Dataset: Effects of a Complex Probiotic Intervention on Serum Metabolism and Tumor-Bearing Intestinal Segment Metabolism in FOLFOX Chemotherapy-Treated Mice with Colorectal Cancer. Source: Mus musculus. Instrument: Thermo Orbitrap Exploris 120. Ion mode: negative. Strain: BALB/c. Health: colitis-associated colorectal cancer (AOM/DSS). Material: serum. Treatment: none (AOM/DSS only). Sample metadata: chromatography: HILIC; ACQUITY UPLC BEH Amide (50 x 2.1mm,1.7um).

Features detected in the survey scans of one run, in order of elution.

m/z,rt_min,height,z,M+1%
984.624,0.68,1.0e6,1,67
962.630,0.68,7.7e5,1,61
281.050,0.68,7.5e5,-,-
448.218,0.68,5.8e5,-,-
369.300,0.68,5.3e5,-,-
186.055,0.68,5.2e5,-,-
331.077,0.68,4.8e5,-,-
335.133,0.68,4.8e5,-,-
509.322,0.68,4.4e5,-,-
483.307,0.68,4.4e5,-,-
309.069,0.68,3.9e5,-,-
255.061,0.68,3.6e5,-,-
423.165,0.68,3.4e5,-,-
184.061,0.68,3.1e5,-,-
856.565,0.68,2.3e5,-,-
435.222,0.68,2.2e5,-,-
475.284,0.68,2.0e5,-,-
290.062,0.69,1.0e6,-,-
228.027,0.69,9.5e5,-,-
265.040,0.69,5.0e5,-,-
247.133,0.69,4.1e5,-,-
425.180,0.69,2.6e5,-,-
511.302,0.69,2.0e5,-,-
179.055,0.69,1.9e5,-,-
187.133,0.70,1.6e6,-,-
215.013,0.70,1.6e6,-,-
375.252,0.70,8.8e5,1,20
553.300,0.70,7.1e5,1,26
190.035,0.70,4.9e5,-,-
790.535,0.70,3.1e5,1,51
229.144,0.70,3.0e5,-,-
365.180,0.70,2.9e5,-,-
447.204,0.70,2.6e5,-,-
783.515,0.70,2.0e5,-,-
223.027,0.70,1.6e5,-,-
255.159,0.72,1.1e6,-,-
172.957,0.72,7.7e5,-,-
191.072,0.72,7.2e5,-,-
403.159,0.72,6.0e5,-,-
151.061,0.72,5.4e5,-,-
277.073,0.72,5.0e5,-,-
232.924,0.72,4.1e5,-,-
250.967,0.72,4.1e5,-,-
230.024,0.72,3.6e5,-,-
361.235,0.72,3.2e5,-,-
191.001,0.72,3.1e5,-,-
363.251,0.72,2.8e5,-,-
309.118,0.72,2.6e5,-,-
765.455,0.72,2.5e5,-,-
314.983,0.72,2.3e5,-,-
367.284,0.72,1.9e5,-,-
124.971,0.72,1.7e5,-,-
533.286,0.72,1.5e5,-,-
153.016,0.72,1.5e5,-,-
313.092,0.73,7.7e5,-,-
91.055,0.73,5.8e5,-,-
135.045,0.73,4.0e5,-,-
753.453,0.73,3.0e5,-,-
409.306,0.73,1.7e5,-,-
789.505,0.73,1.3e5,-,-
407.290,0.73,1.2e5,-,-
180.033,0.74,8.8e5,-,-
140.010,0.74,6.2e5,-,-
315.082,0.74,4.4e5,-,-
183.015,0.74,1.7e5,-,-
217.047,0.74,1.6e5,-,-
172.036,0.74,1.6e5,-,-
751.440,0.75,5.0e5,1,56
249.062,0.75,2.2e5,-,-
97.004,0.75,1.4e5,-,-
928.588,0.75,1.3e5,-,-
127.001,0.76,4.1e5,-,-
211.133,0.76,4.1e5,-,-
281.138,0.76,3.5e5,-,-
253.030,0.76,3.4e5,-,-
483.271,0.76,3.2e5,1,41
537.288,0.76,3.0e5,-,-
843.548,0.76,2.7e5,-,-
245.042,0.76,1.4e5,-,-
127.948,0.76,1.2e5,-,-
93.841,0.76,1.2e5,-,-
383.206,0.76,1.1e5,-,-
779.539,0.76,9.1e4,-,-
240.035,0.77,1.2e6,-,-
870.578,0.77,5.5e5,1,65
896.598,0.77,5.4e5,-,-
87.013,0.77,5.1e5,-,-
892.560,0.77,3.5e5,1,53
834.581,0.77,3.1e5,1,52
894.577,0.77,2.0e5,1,62
787.538,0.77,1.8e5,-,-
823.574,0.77,1.8e5,-,-
133.050,0.77,1.7e5,-,-
926.565,0.77,1.6e5,-,-
253.055,0.77,1.5e5,-,-
858.580,0.77,1.3e5,-,-
920.599,0.77,1.1e5,-,-
930.561,0.77,9.3e4,-,-
87.005,0.78,8.1e5,-,-
868.563,0.78,5.9e5,-,-
235.045,0.78,2.1e5,-,-
954.557,0.78,1.9e5,-,-
898.614,0.78,1.4e5,-,-
383.290,0.78,1.3e5,-,-
243.159,0.78,8.4e4,-,-
218.045,0.79,6.6e5,1,16
315.216,0.79,3.5e5,-,-
137.035,0.79,2.2e5,-,-
250.056,0.79,1.7e5,-,-
347.185,0.79,1.6e5,-,-
982.596,0.79,1.5e5,-,-
323.018,0.79,1.0e5,-,-
942.546,0.79,9.6e4,-,-
184.051,0.79,8.8e4,-,-
287.015,0.80,1.7e6,1,13
255.046,0.80,1.3e6,1,8
281.070,0.80,2.4e5,-,-
86.987,0.80,2.3e5,-,-
87.014,0.80,2.1e5,-,-
445.294,0.80,1.5e5,-,-
591.351,0.80,1.5e5,-,-
344.959,0.80,1.3e5,-,-
471.222,0.80,1.3e5,-,-
257.238,0.80,9.8e4,-,-
239.091,0.81,8.2e5,-,-
278.051,0.81,5.9e5,-,-
184.985,0.81,5.1e5,-,-
417.139,0.81,4.3e5,-,-
869.563,0.81,3.7e5,-,-
465.284,0.81,2.8e5,-,-
897.602,0.81,2.8e5,-,-
902.543,0.81,2.5e5,-,-
443.315,0.81,1.8e5,-,-
349.089,0.81,1.7e5,-,-
153.055,0.81,1.6e5,-,-
221.081,0.81,1.5e5,-,-
93.034,0.81,1.5e5,-,-
386.080,0.81,1.4e5,-,-
972.552,0.81,1.4e5,-,-
313.200,0.81,1.3e5,-,-
218.988,0.81,1.2e5,-,-
165.019,0.81,1.2e5,-,-
86.997,0.81,1.1e5,-,-
234.961,0.81,1.1e5,-,-
163.024,0.81,7.5e4,-,-
169.011,0.83,1.8e6,-,-
341.268,0.83,7.1e5,-,-
157.050,0.83,3.6e5,-,-
493.279,0.83,2.9e5,-,-
321.137,0.83,2.6e5,-,-
405.263,0.83,2.5e5,-,-
187.959,0.83,2.5e5,-,-
583.310,0.83,2.0e5,-,-
147.946,0.83,1.7e5,-,-
956.575,0.83,1.5e5,-,-
479.225,0.83,1.4e5,-,-
233.029,0.83,1.4e5,-,-
777.455,0.83,1.3e5,-,-
257.014,0.83,1.3e5,-,-
479.204,0.83,1.1e5,-,-
339.253,0.84,1.1e6,-,-
359.188,0.84,4.9e5,-,-
300.986,0.84,3.6e5,-,-
195.087,0.84,3.3e5,-,-
899.681,0.84,3.3e5,1,52
432.222,0.84,3.0e5,-,-
416.227,0.84,2.8e5,-,-
135.066,0.84,2.5e5,-,-
463.230,0.84,2.3e5,-,-
112.015,0.84,2.1e5,-,-
87.030,0.84,2.1e5,-,-
162.939,0.84,2.1e5,-,-
368.215,0.84,1.4e5,-,-
448.949,0.84,1.3e5,-,-
970.536,0.84,1.3e5,-,-
881.516,0.84,1.2e5,-,-
214.978,0.84,1.2e5,-,-
378.175,0.84,1.2e5,-,-
285.009,0.84,1.2e5,-,-
319.957,0.84,9.0e4,-,-
897.665,0.84,8.4e4,-,-
212.980,0.85,1.5e6,-,-
200.128,0.85,1.1e6,1,11
331.190,0.85,6.0e5,-,-
244.997,0.85,5.9e5,-,-
254.014,0.85,5.1e5,-,-
272.992,0.85,4.2e5,-,-
307.004,0.85,3.8e5,-,-
509.238,0.85,3.5e5,-,-
355.248,0.85,2.8e5,1,32
143.071,0.85,2.6e5,-,-
261.024,0.85,2.4e5,-,-
236.004,0.85,2.4e5,-,-
595.492,0.85,2.0e5,-,-
432.975,0.85,1.7e5,-,-
299.185,0.85,1.6e5,-,-
327.179,0.85,1.6e5,-,-
293.050,0.85,1.5e5,-,-
467.372,0.85,1.3e5,-,-
229.019,0.85,1.3e5,-,-
365.268,0.85,1.2e5,-,-
241.038,0.85,1.1e5,-,-
489.356,0.85,1.0e5,-,-
252.071,0.85,1.0e5,-,-
471.346,0.85,1.0e5,-,-
417.001,0.85,1.0e5,-,-
295.066,0.85,1.0e5,-,-
311.221,0.85,9.8e4,-,-
377.195,0.85,9.7e4,-,-
283.190,0.85,8.0e4,-,-
258.044,0.85,7.6e4,-,-
174.055,0.86,7.8e5,-,-
171.986,0.86,6.6e5,-,-
325.237,0.86,4.7e5,-,-
227.091,0.86,3.9e5,-,-
399.183,0.86,3.4e5,-,-
322.977,0.86,1.9e5,-,-
319.121,0.86,1.3e5,-,-
170.996,0.86,1.2e5,-,-
130.022,0.86,1.1e5,-,-
430.207,0.86,9.5e4,-,-
279.009,0.86,8.6e4,-,-
257.175,0.87,9.2e5,-,-
389.107,0.87,2.7e5,-,-
327.253,0.87,2.5e5,-,-
345.092,0.87,2.5e5,-,-
172.040,0.87,1.8e5,-,-
144.967,0.87,1.5e5,-,-
326.186,0.87,9.9e4,-,-
761.526,0.87,9.3e4,-,-
257.077,0.88,3.4e5,-,-
361.113,0.88,3.1e5,-,-
363.072,0.88,3.1e5,-,-
259.190,0.88,2.4e5,-,-
324.064,0.88,1.6e5,-,-
320.072,0.88,1.4e5,-,-
221.066,0.88,1.2e5,-,-
170.014,0.88,1.2e5,-,-
109.040,0.88,9.9e4,-,-
149.944,0.88,8.6e4,-,-
617.271,0.89,9.8e5,1,36
173.118,0.89,5.8e5,-,-
329.232,0.89,3.7e5,-,-
301.091,0.89,2.7e5,-,-
287.185,0.89,1.6e5,-,-
296.984,0.89,1.5e5,-,-
330.037,0.89,1.4e5,-,-
265.074,0.89,1.2e5,-,-
392.005,0.89,1.1e5,-,-
542.998,0.89,9.1e4,-,-
479.299,0.90,4.6e5,1,45
618.953,0.90,2.8e5,-,-
87.003,0.90,2.3e5,-,-
501.282,0.90,2.0e5,-,-
411.009,0.90,1.8e5,-,-
517.256,0.90,1.8e5,-,-
192.022,0.90,1.6e5,-,-
287.961,0.90,1.5e5,-,-
611.304,0.90,1.4e5,-,-
375.078,0.90,1.3e5,-,-
296.926,0.90,1.3e5,-,-
233.154,0.90,1.3e5,-,-
407.006,0.90,9.2e4,-,-
312.958,0.90,9.1e4,-,-
270.963,0.90,7.0e4,-,-
653.045,0.91,1.7e6,1,21
154.025,0.91,1.5e6,-,-
637.071,0.91,1.4e6,1,22
954.590,0.91,1.2e6,1,55
569.331,0.91,9.0e5,1,37
502.028,0.91,8.7e5,-,-
323.002,0.91,8.3e5,-,-
281.088,0.91,6.4e5,1,13
669.019,0.91,6.2e5,1,22
297.982,0.91,5.9e5,-,-
543.022,0.91,5.7e5,-,-
533.976,0.91,5.3e5,1,17
527.048,0.91,4.2e5,-,-
139.001,0.91,3.3e5,-,-
978.589,0.91,3.2e5,1,57
121.999,0.91,3.0e5,-,-
205.159,0.91,2.9e5,-,-
335.077,0.91,2.8e5,-,-
285.963,0.91,2.8e5,-,-
980.603,0.91,2.3e5,1,51
254.989,0.91,2.0e5,-,-
753.996,0.91,1.9e5,-,-
889.039,0.91,1.8e5,-,-
127.014,0.91,1.6e5,-,-
487.271,0.91,1.5e5,-,-
383.014,0.91,1.4e5,-,-
162.982,0.91,1.4e5,-,-
117.928,0.91,1.4e5,-,-
407.980,0.91,1.4e5,-,-
422.980,0.91,1.2e5,-,-
329.010,0.91,1.1e5,-,-
248.972,0.91,1.0e5,-,-
838.972,0.91,1.0e5,-,-
281.013,0.91,9.5e4,-,-
627.277,0.91,9.2e4,-,-
144.030,0.91,7.8e4,-,-
362.076,0.91,7.7e4,-,-
822.999,0.91,7.2e4,-,-
518.002,0.93,1.4e6,1,15
279.034,0.93,7.1e5,-,-
956.604,0.93,6.9e5,1,51
982.621,0.93,6.7e5,1,63
229.143,0.93,4.5e5,-,-
424.086,0.93,4.2e5,1,22
186.987,0.93,2.9e5,-,-
738.022,0.93,2.6e5,-,-
602.979,0.93,2.6e5,-,-
440.059,0.93,2.6e5,-,-
1006.620,0.93,2.4e5,1,71
873.065,0.93,2.0e5,-,-
1002.590,0.93,2.0e5,-,-
294.929,0.93,1.9e5,-,-
1009.704,0.93,1.9e5,1,79
930.592,0.93,1.6e5,-,-
558.996,0.93,1.6e5,-,-
378.083,0.93,1.4e5,-,-
390.954,0.93,1.4e5,-,-
683.098,0.93,1.3e5,-,-
377.052,0.93,1.1e5,-,-
473.286,0.93,1.0e5,-,-
587.005,0.93,9.9e4,-,-
389.031,0.93,9.4e4,-,-
123.978,0.93,9.1e4,-,-
254.220,0.93,8.8e4,-,-
305.247,0.93,8.1e4,-,-
182.988,0.93,7.8e4,-,-
124.040,0.93,7.6e4,-,-
366.985,0.94,1.7e5,-,-
238.064,0.94,1.5e5,-,-
344.984,0.94,1.3e5,-,-
490.983,0.94,1.3e5,-,-
112.051,0.94,1.2e5,-,-
355.019,0.94,1.2e5,-,-
296.955,0.94,1.1e5,-,-
82.954,0.94,1.0e5,-,-
520.245,0.94,9.9e4,-,-
456.990,0.94,9.4e4,-,-
350.088,0.94,9.1e4,-,-
784.520,0.94,8.5e4,-,-
337.075,0.94,7.8e4,-,-
375.180,0.95,3.3e5,-,-
192.051,0.95,2.2e5,-,-
197.049,0.95,1.7e5,-,-
577.372,0.95,1.7e5,-,-
164.056,0.95,1.5e5,-,-
593.271,0.95,1.5e5,-,-
397.124,0.95,1.4e5,-,-
171.051,0.95,9.2e4,-,-
128.046,0.95,9.1e4,-,-
295.007,0.95,8.9e4,-,-
143.034,0.95,8.4e4,-,-
568.887,0.95,6.5e4,-,-
382.113,0.96,6.1e5,1,20
314.063,0.96,2.8e5,-,-
290.142,0.96,2.2e5,-,-
138.019,0.96,2.0e5,-,-
382.959,0.96,2.0e5,-,-
198.113,0.96,1.4e5,-,-
114.936,0.96,1.2e5,-,-
483.911,0.96,1.1e5,-,-
467.936,0.96,1.1e5,-,-
128.035,0.96,1.1e5,-,-
830.588,0.96,1.0e5,-,-
304.235,0.96,1.0e5,-,-
778.572,0.96,7.5e4,-,-
126.019,0.96,7.1e4,-,-
137.986,0.97,6.6e5,-,-
149.027,0.97,1.8e5,-,-
186.055,0.97,1.4e5,-,-
206.048,0.97,1.4e5,-,-
179.996,0.97,1.2e5,-,-
237.123,0.97,9.5e4,-,-
398.933,0.97,9.3e4,-,-
892.608,0.97,9.3e4,-,-
447.168,0.97,8.9e4,-,-
135.045,0.97,8.7e4,-,-
174.992,0.97,7.9e4,-,-
583.223,0.97,7.8e4,-,-
262.092,0.97,6.7e4,-,-
202.071,0.98,6.3e5,-,-
265.066,0.98,1.4e5,-,-
341.109,0.98,1.4e5,-,-
641.088,0.98,1.2e5,-,-
290.087,0.98,1.1e5,-,-
295.226,0.98,8.0e4,-,-
146.024,0.98,6.4e4,-,-
295.102,0.99,4.5e5,-,-
235.973,0.99,2.7e5,-,-
445.206,0.99,2.5e5,-,-
286.068,0.99,2.1e5,-,-
125.024,0.99,1.9e5,-,-
147.066,0.99,1.4e5,-,-
331.190,0.99,1.1e5,-,-
289.043,0.99,1.0e5,-,-
242.021,0.99,9.6e4,-,-
